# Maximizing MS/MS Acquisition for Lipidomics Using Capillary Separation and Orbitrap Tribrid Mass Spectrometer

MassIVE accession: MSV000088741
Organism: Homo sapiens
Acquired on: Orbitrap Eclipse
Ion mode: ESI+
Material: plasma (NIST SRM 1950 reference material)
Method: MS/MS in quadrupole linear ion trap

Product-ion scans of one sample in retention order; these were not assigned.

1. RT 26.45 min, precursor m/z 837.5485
mz,intensity
184.061,100
184.971,30
186.054,11

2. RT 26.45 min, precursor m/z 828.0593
mz,intensity
79.019,9
86.019,51
86.971,12
125.035,20
162.911,24
181.140,20
182.090,14
184.011,40
193.125,12
330.155,13
354.096,15
366.016,16
385.021,8
394.839,10
445.910,16
447.167,35
448.683,9
504.439,86
505.174,18
506.539,100
508.471,26
523.365,12
524.177,17
525.556,9
526.338,42
526.692,36
527.334,9
536.470,11
554.537,13
603.369,21
603.684,20
627.426,8
638.988,8
686.106,14
703.613,8
788.000,15

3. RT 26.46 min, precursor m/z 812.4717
mz,intensity
86.866,35
87.930,16
104.886,5
183.982,100
185.815,56

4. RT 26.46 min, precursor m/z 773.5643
mz,intensity
86.122,5
146.975,28
183.994,71
185.028,17
198.066,8
314.384,5
342.309,5
385.259,5
628.553,8
650.579,100

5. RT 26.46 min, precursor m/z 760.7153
mz,intensity
87.891,14
126.139,7
183.976,100

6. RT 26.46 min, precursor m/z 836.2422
mz,intensity
183.968,100

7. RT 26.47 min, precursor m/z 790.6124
mz,intensity
86.069,7
184.084,100
185.079,42
186.083,38
187.054,9

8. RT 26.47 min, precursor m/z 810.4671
mz,intensity
87.924,99
95.918,18
99.884,93
101.099,5
104.995,25
106.992,24
119.939,8
128.014,51
185.899,11
341.169,13
447.323,6
506.424,54
524.443,100
526.361,49
544.380,12
627.614,22

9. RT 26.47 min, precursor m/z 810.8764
mz,intensity
86.929,100
87.935,90
91.959,4
99.096,83
100.113,74
101.861,8
104.961,20
106.014,16
107.011,26
125.054,6
125.835,60
128.099,36
182.817,81
185.920,8
341.333,25
447.323,6
506.451,47
524.402,90
526.344,41
544.352,10
627.586,19

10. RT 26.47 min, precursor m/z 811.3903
mz,intensity
98.905,5
126.120,9
183.927,100
185.911,5
524.421,6
525.433,8
527.344,4

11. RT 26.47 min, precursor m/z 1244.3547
mz,intensity
95.025,10
104.052,29
109.075,10
125.116,9
180.927,6
184.052,81
239.855,6
241.163,6
338.938,5
352.859,6
353.203,9
354.017,11
363.869,10
364.942,6
444.929,5
504.751,6
506.262,50
507.419,9
525.079,5
525.550,11
526.357,100
527.135,14
527.439,14
539.212,5
543.193,5
576.990,6
627.455,18
628.160,6
628.957,5
706.330,5
824.039,7
867.580,18
868.565,15
888.276,6
917.943,6
993.339,9

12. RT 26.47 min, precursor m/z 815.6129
mz,intensity
86.090,19
146.905,8
184.136,100
185.141,36
186.161,33
187.093,13
187.927,7
611.593,6
633.607,41
757.527,50

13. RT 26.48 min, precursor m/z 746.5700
mz,intensity
184.079,100
184.976,12
286.316,13

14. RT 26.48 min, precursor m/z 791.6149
mz,intensity
184.055,100
185.001,30
186.147,50
187.096,12
188.086,4
608.451,8
732.541,13
791.607,9

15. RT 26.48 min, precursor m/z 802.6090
mz,intensity
85.998,9
147.020,4
184.055,100
185.032,13
186.086,13
198.182,4
504.427,7
505.467,4
619.604,7
743.593,4
784.553,7

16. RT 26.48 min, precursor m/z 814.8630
mz,intensity
86.122,6
184.139,100
185.044,46
186.025,40
187.028,8

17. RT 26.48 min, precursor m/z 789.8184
mz,intensity
184.027,100
185.040,41
186.076,28

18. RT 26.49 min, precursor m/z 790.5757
mz,intensity
86.069,7
184.063,100
185.062,35
186.039,36
187.021,8
731.586,5

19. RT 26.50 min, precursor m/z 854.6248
mz,intensity
85.899,15
104.107,6
146.854,8
184.095,100
185.103,11
186.028,8
673.565,63
797.489,18

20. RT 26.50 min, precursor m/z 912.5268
mz,intensity
85.983,26
184.067,100
242.079,7
244.016,8
272.214,4
286.962,8
287.904,16
471.240,4
506.251,33
507.421,5
525.197,10
526.418,46
527.374,33
528.350,7
868.503,8

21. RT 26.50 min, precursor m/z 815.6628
mz,intensity
86.001,16
97.097,4
125.063,4
146.914,13
184.041,100
184.964,22
185.992,15
187.112,7
611.506,6
633.539,37
757.522,67

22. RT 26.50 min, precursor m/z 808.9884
mz,intensity
86.081,11
146.969,13
184.020,100
603.620,9
625.569,25
749.548,11

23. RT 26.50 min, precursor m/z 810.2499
mz,intensity
86.353,8
184.155,100
184.966,39
185.979,15

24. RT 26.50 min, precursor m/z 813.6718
mz,intensity
184.103,100
185.003,38
186.004,23
813.674,4

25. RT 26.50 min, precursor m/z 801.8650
mz,intensity
86.061,6
146.992,5
184.099,100
185.039,27
186.189,5
620.478,16
744.508,7

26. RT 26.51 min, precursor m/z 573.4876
mz,intensity
66.988,52
69.048,33
79.024,17
81.056,100
82.991,32
93.052,19
97.106,46
99.033,7
102.095,7
106.981,29
109.137,45
119.070,10
124.941,7
133.102,14
135.153,44
137.080,19
147.055,20
149.083,23
151.103,8
161.055,12
163.042,18
175.141,12
184.022,12
202.176,13
237.271,50
245.210,19
263.089,20
284.345,7
310.126,7
311.237,15
319.175,11
334.982,7
476.282,9
485.334,7
499.461,14
517.519,34

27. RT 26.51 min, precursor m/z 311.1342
mz,intensity
54.997,6
56.935,17
68.970,13
70.979,6
73.064,23
81.014,7
83.013,13
91.062,15
94.977,12
97.020,7
109.038,5
111.067,5
121.045,10
123.114,6
134.982,4
221.104,88
225.044,46
227.040,10
239.023,100

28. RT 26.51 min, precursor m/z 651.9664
mz,intensity
171.110,5
249.278,4
355.026,5
356.786,15
384.903,14
415.119,5
426.902,17
427.266,7
440.995,8
441.753,13
468.858,43
469.220,6
484.745,6
510.748,26
511.161,27
515.812,5
519.117,6
525.796,55
543.054,5
552.376,6
553.008,100
585.025,17
595.746,4

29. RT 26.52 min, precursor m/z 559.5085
mz,intensity
66.989,27
69.042,37
71.073,9
79.040,13
81.057,38
83.037,25
85.091,6
93.037,18
95.011,36
109.086,21
111.122,7
121.134,27
123.138,13
135.125,21
149.127,9
219.072,5
261.156,5
263.223,6
279.285,100
541.475,5

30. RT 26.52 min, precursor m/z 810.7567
mz,intensity
184.033,100
524.404,5
525.395,7

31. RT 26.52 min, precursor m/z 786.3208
mz,intensity
86.924,62
184.066,100
496.422,6
504.455,9
522.420,10
603.620,7

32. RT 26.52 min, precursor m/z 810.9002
mz,intensity
86.904,16
104.931,6
183.913,100
506.429,5
524.403,9
526.337,4

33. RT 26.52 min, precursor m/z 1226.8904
mz,intensity
104.032,29
184.104,100
184.935,5
462.553,9
463.822,7
491.030,9
496.259,12
504.428,10
506.703,15
526.408,19
530.599,13
574.406,11
574.851,10
603.650,12
610.872,13
624.308,8
630.545,8
640.452,7
677.130,6
749.329,17
751.172,25
758.269,12
766.993,6
780.491,11
808.800,11
899.209,6
926.549,7
948.091,30

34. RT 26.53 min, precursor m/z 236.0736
mz,intensity
45.039,5
55.935,5
57.032,41
58.032,13
58.956,4
95.046,42
102.141,6
104.122,6
105.113,7
132.944,5
141.011,53
158.914,4
178.986,21
180.068,40
218.924,100

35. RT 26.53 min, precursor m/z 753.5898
mz,intensity
184.017,100
185.016,29
186.092,12
570.580,9
572.552,4

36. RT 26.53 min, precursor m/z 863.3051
mz,intensity
86.053,7
184.143,69
185.069,11
286.240,100
478.414,5
504.457,10
603.733,5
846.324,19

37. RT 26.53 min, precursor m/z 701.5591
mz,intensity
80.988,5
95.122,4
184.016,100
185.119,13
266.156,4
337.257,41
338.287,57
338.925,5
339.302,40
364.267,11
365.323,16
366.279,8
561.500,16

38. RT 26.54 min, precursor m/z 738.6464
mz,intensity
184.024,100
185.090,23
186.075,14

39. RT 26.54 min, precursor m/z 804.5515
mz,intensity
146.900,20
184.123,78
313.348,5
599.482,8
621.521,100
745.524,30

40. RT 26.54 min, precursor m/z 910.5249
mz,intensity
86.111,13
104.072,43
183.972,13
248.810,10
249.314,6
256.130,7
268.174,26
282.804,19
288.968,7
290.019,6
305.956,17
307.696,16
308.100,100
323.692,7
324.003,9
356.936,10
358.924,8
365.079,10
387.140,7
441.003,6
454.108,11
458.166,8
465.274,8
504.290,9
506.130,10
516.890,6
524.209,6
526.170,8
531.529,7
534.262,13
546.233,9
549.270,9
574.197,8
727.386,7
762.656,9
910.520,19
